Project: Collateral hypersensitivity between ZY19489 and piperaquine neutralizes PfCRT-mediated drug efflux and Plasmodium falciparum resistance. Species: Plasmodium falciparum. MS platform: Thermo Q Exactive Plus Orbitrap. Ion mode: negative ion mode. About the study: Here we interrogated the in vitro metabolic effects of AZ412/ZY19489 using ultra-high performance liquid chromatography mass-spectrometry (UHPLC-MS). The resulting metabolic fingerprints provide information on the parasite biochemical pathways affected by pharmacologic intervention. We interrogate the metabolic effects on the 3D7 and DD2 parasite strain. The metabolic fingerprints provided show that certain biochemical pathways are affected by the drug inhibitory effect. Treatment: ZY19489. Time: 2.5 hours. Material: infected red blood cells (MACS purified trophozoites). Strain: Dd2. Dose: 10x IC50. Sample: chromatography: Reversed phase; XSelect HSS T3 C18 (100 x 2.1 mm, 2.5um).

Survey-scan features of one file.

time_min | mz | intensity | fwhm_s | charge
1.17 | 567.006 | 1.6e6 | 8 | 1
1.17 | 633.036 | 1.5e6 | 7 | 1
1.17 | 649.010 | 1.1e6 | 7 | 1
1.17 | 715.039 | 1.0e6 | 7 | 1
1.17 | 731.013 | 8.1e5 | 7 | 1
1.17 | 238.994 | 6.7e5 | 15 | 1
1.18 | 141.017 | 4.6e7 | 6 | 1
1.19 | 87.045 | 5.5e6 | 3 | -
1.20 | 156.103 | 1.3e6 | 376 | -
1.23 | 141.017 | 3.2e7 | 4 | -
1.26 | 227.065 | 7.3e5 | 4 | 1
1.27 | 131.046 | 8.8e5 | 5 | 1
1.28 | 87.045 | 3.9e6 | 3 | -
1.28 | 145.062 | 3.7e6 | 5 | 1
1.29 | 319.095 | 1.6e6 | 8 | 1
1.29 | 325.125 | 9.9e5 | 4 | 1
1.33 | 237.091 | 4.0e7 | 4 | -
1.33 | 87.045 | 3.8e6 | 2 | -
1.34 | 239.077 | 2.1e6 | 8 | 1
1.35 | 417.155 | 1.0e7 | 7 | 1
1.35 | 179.056 | 4.5e6 | 7 | 1
1.35 | 419.171 | 1.6e6 | 7 | 1
1.35 | 497.172 | 1.3e6 | 8 | -
1.35 | 181.072 | 8.5e5 | 8 | 1
1.38 | 237.091 | 4.9e7 | 3 | 1
1.38 | 87.045 | 4.8e6 | 7 | -
1.39 | 475.190 | 6.4e6 | 6 | 1
1.41 | 161.045 | 9.5e5 | 16 | 1
1.45 | 420.158 | 1.1e6 | 6 | 1
1.45 | 378.111 | 6.8e5 | 6 | 1
1.47 | 242.080 | 5.8e6 | 7 | 1
1.47 | 168.043 | 1.7e6 | 7 | 1
1.48 | 323.078 | 8.9e5 | 7 | 1
1.49 | 140.012 | 4.0e6 | 2 | -
1.52 | 87.045 | 4.9e6 | 6 | -
1.59 | 141.017 | 2.1e6 | 14 | -
1.63 | 87.045 | 5.2e6 | 7 | -
1.69 | 116.072 | 2.8e6 | 3 | 1
1.70 | 141.017 | 1.9e6 | 15 | -
1.79 | 87.045 | 4.0e6 | 3 | -
1.82 | 87.045 | 4.4e6 | 3 | -
1.87 | 87.045 | 4.6e6 | 4 | -
1.94 | 87.045 | 5.3e6 | 13 | -
1.96 | 87.045 | 4.2e6 | 3 | -
2.06 | 148.044 | 1.8e6 | 6 | 1
2.23 | 87.045 | 4.0e6 | 3 | -
2.26 | 87.045 | 4.4e6 | 3 | -
2.35 | 87.045 | 4.6e6 | 4 | -
2.43 | 87.045 | 4.6e6 | 5 | -
2.48 | 87.045 | 4.3e6 | 4 | -
2.52 | 130.087 | 1.1e6 | 2 | -
2.54 | 130.087 | 3.4e6 | 2 | -
2.57 | 130.087 | 4.8e6 | 6 | 1
2.58 | 87.045 | 3.4e6 | 4 | -
2.72 | 87.045 | 3.6e6 | 3 | -
2.78 | 130.087 | 4.8e6 | 7 | 1
2.80 | 130.087 | 4.5e6 | 3 | 1
2.84 | 87.045 | 4.1e6 | 13 | -
2.94 | 180.067 | 2.7e6 | 7 | 1
2.95 | 87.045 | 4.2e6 | 8 | -
3.05 | 135.031 | 2.1e6 | 3 | -
3.08 | 87.045 | 3.8e6 | 3 | -
3.10 | 135.031 | 3.6e6 | 4 | 1
3.12 | 135.031 | 3.1e6 | 3 | 1
3.13 | 87.045 | 3.8e6 | 5 | -
3.20 | 87.045 | 4.1e6 | 4 | -
3.23 | 87.045 | 4.0e6 | 3 | -
3.31 | 87.045 | 4.0e6 | 6 | -
3.38 | 87.045 | 3.8e6 | 6 | -
3.47 | 146.046 | 1.9e6 | 3 | -
3.48 | 87.045 | 3.5e6 | 3 | -
3.53 | 146.046 | 2.0e7 | 3 | -
3.60 | 147.049 | 2.5e6 | 12 | 1
3.64 | 146.046 | 4.5e7 | 4 | 1
3.64 | 315.081 | 9.6e5 | 15 | 1
3.64 | 128.035 | 8.5e5 | 12 | 1
3.68 | 146.046 | 3.7e7 | 5 | -
3.70 | 87.045 | 3.8e6 | 5 | -
3.72 | 87.045 | 3.7e6 | 2 | -
3.77 | 87.045 | 4.0e6 | 3 | -
3.96 | 87.045 | 3.6e6 | 5 | -
4.00 | 132.030 | 1.7e6 | 3 | -
4.01 | 87.045 | 3.2e6 | 3 | -
4.06 | 87.045 | 3.8e6 | 6 | -
4.08 | 132.030 | 8.6e6 | 4 | -
4.13 | 87.045 | 3.5e6 | 4 | -
4.14 | 132.030 | 1.1e7 | 4 | 1
4.14 | 137.041 | 7.5e5 | 11 | -
4.16 | 87.045 | 3.6e6 | 7 | -
4.17 | 132.030 | 1.0e7 | 6 | -
4.35 | 87.045 | 3.5e6 | 4 | -
4.53 | 87.045 | 3.8e6 | 3 | -
4.57 | 87.045 | 3.6e6 | 13 | -
4.78 | 87.045 | 3.7e6 | 5 | -
4.89 | 87.045 | 3.7e6 | 4 | -
4.92 | 87.045 | 3.8e6 | 3 | -
4.97 | 87.045 | 3.4e6 | 3 | -
5.00 | 87.045 | 3.8e6 | 3 | -
5.27 | 241.012 | 7.0e5 | 9 | 1
5.51 | 195.051 | 1.8e6 | 6 | 1
5.53 | 425.081 | 8.0e5 | 6 | 1
5.74 | 159.103 | 1.2e6 | 171 | -
6.08 | 87.045 | 3.6e6 | 3 | -
6.10 | 87.045 | 3.2e6 | 5 | -
6.29 | 87.045 | 3.2e6 | 9 | -
6.34 | 164.072 | 1.8e6 | 3 | -
6.38 | 87.045 | 3.3e6 | 12 | -
6.41 | 164.072 | 3.5e6 | 6 | 1
6.49 | 87.045 | 2.5e6 | 4 | -
6.54 | 87.045 | 2.6e6 | 6 | -
6.61 | 87.045 | 2.7e6 | 5 | -
6.68 | 87.045 | 2.6e6 | 9 | -
6.77 | 141.017 | 1.2e6 | 3 | -
6.79 | 141.017 | 1.3e6 | 14 | -
6.81 | 87.045 | 2.3e6 | 3 | -
6.87 | 87.045 | 2.1e6 | 3 | -
6.95 | 87.045 | 2.1e6 | 9 | -
7.06 | 445.053 | 3.0e6 | 7 | 1
7.10 | 141.017 | 1.5e6 | 14 | 1
7.13 | 96.970 | 6.7e5 | 2 | -
7.16 | 96.970 | 5.5e6 | 3 | -
7.16 | 87.045 | 2.2e6 | 9 | -
7.18 | 96.970 | 1.3e7 | 2 | -
7.21 | 96.970 | 2.5e7 | 2 | -
7.21 | 196.895 | 1.2e6 | 8 | -
7.22 | 96.970 | 3.9e7 | 2 | -
7.22 | 116.929 | 9.2e5 | 7 | -
7.22 | 140.977 | 7.2e5 | 5 | -
7.24 | 96.970 | 4.6e7 | 3 | -
7.26 | 96.969 | 6.0e7 | 3 | -
7.26 | 196.950 | 1.2e6 | 4 | -
7.28 | 96.970 | 7.3e7 | 2 | 1
7.28 | 159.103 | 7.8e5 | 5 | -
7.30 | 96.970 | 9.3e7 | 7 | 1
7.30 | 140.977 | 9.4e5 | 5 | -
7.32 | 87.045 | 2.0e6 | 7 | -
7.33 | 194.946 | 7.9e7 | 11 | 1
7.33 | 292.923 | 4.0e7 | 11 | 1
7.33 | 176.936 | 2.1e7 | 11 | -
7.33 | 390.901 | 1.1e7 | 12 | 1
7.33 | 488.877 | 3.8e6 | 11 | -
7.33 | 586.854 | 1.8e6 | 11 | -
7.36 | 196.950 | 1.1e6 | 4 | -
7.36 | 140.977 | 9.9e5 | 8 | -
7.38 | 96.970 | 4.9e7 | 4 | -
7.40 | 96.970 | 4.8e7 | 4 | -
7.40 | 87.045 | 2.4e6 | 6 | -
7.41 | 172.098 | 1.0e6 | 5 | 1
7.47 | 87.045 | 2.7e6 | 11 | -
7.49 | 357.000 | 1.0e6 | 6 | 1
7.50 | 259.022 | 4.0e6 | 5 | 1
7.51 | 89.024 | 1.5e6 | 10 | 1
7.54 | 141.017 | 1.5e6 | 10 | 1
7.57 | 153.016 | 8.5e5 | 10 | -
7.61 | 197.808 | 1.7e6 | 3 | 1
7.62 | 134.895 | 1.6e6 | 7 | -
7.63 | 96.970 | 3.7e6 | 3 | -
7.63 | 195.811 | 1.6e6 | 9 | -
7.63 | 177.040 | 9.0e5 | 6 | 1
7.65 | 132.946 | 1.7e6 | 13 | -
7.67 | 289.033 | 1.5e6 | 6 | 1
7.69 | 146.046 | 2.1e6 | 5 | 1
7.69 | 87.045 | 1.5e6 | 6 | -
7.75 | 200.098 | 2.6e6 | 16 | -
7.78 | 87.045 | 1.3e6 | 4 | -
7.80 | 202.095 | 1.8e6 | 16 | -
7.80 | 256.161 | 1.7e6 | 11 | 1
7.80 | 89.024 | 1.2e6 | 11 | -
7.84 | 89.024 | 2.9e7 | 2 | 1
7.86 | 89.024 | 5.1e7 | 2 | 1
7.86 | 90.028 | 1.7e6 | 5 | -
7.87 | 135.027 | 2.5e6 | 2 | 1
7.87 | 197.808 | 2.0e6 | 7 | -
7.87 | 195.811 | 1.6e6 | 5 | 1
7.87 | 199.805 | 9.5e5 | 7 | 1
7.88 | 89.024 | 4.5e7 | 5 | 1
7.88 | 187.042 | 5.6e6 | 3 | 1
7.88 | 186.046 | 1.5e6 | 3 | 1
7.88 | 136.026 | 1.0e6 | 4 | 1
7.89 | 115.021 | 2.0e6 | 4 | 1
7.89 | 179.034 | 7.1e5 | 5 | 1
7.90 | 137.023 | 3.4e6 | 5 | 1
7.92 | 171.006 | 2.8e6 | 10 | 1
7.94 | 128.035 | 2.0e6 | 2 | -
7.95 | 87.045 | 2.2e6 | 3 | -
7.97 | 128.035 | 3.9e6 | 5 | 1
7.99 | 89.024 | 7.1e6 | 4 | -
7.99 | 144.030 | 8.0e5 | 5 | 1
8.04 | 141.017 | 1.5e6 | 9 | -
8.04 | 226.145 | 7.9e5 | 131 | -
8.05 | 89.024 | 5.6e6 | 3 | -
8.09 | 153.016 | 8.4e5 | 77 | -
8.14 | 87.045 | 2.5e6 | 4 | -
8.15 | 141.017 | 2.1e6 | 7 | -
8.21 | 87.045 | 2.3e6 | 2 | -
8.22 | 89.024 | 4.1e6 | 8 | -
8.27 | 87.045 | 2.7e6 | 9 | -
8.28 | 141.017 | 2.4e6 | 10 | -
8.31 | 157.087 | 7.8e5 | 131 | -
8.37 | 89.024 | 3.3e6 | 3 | -
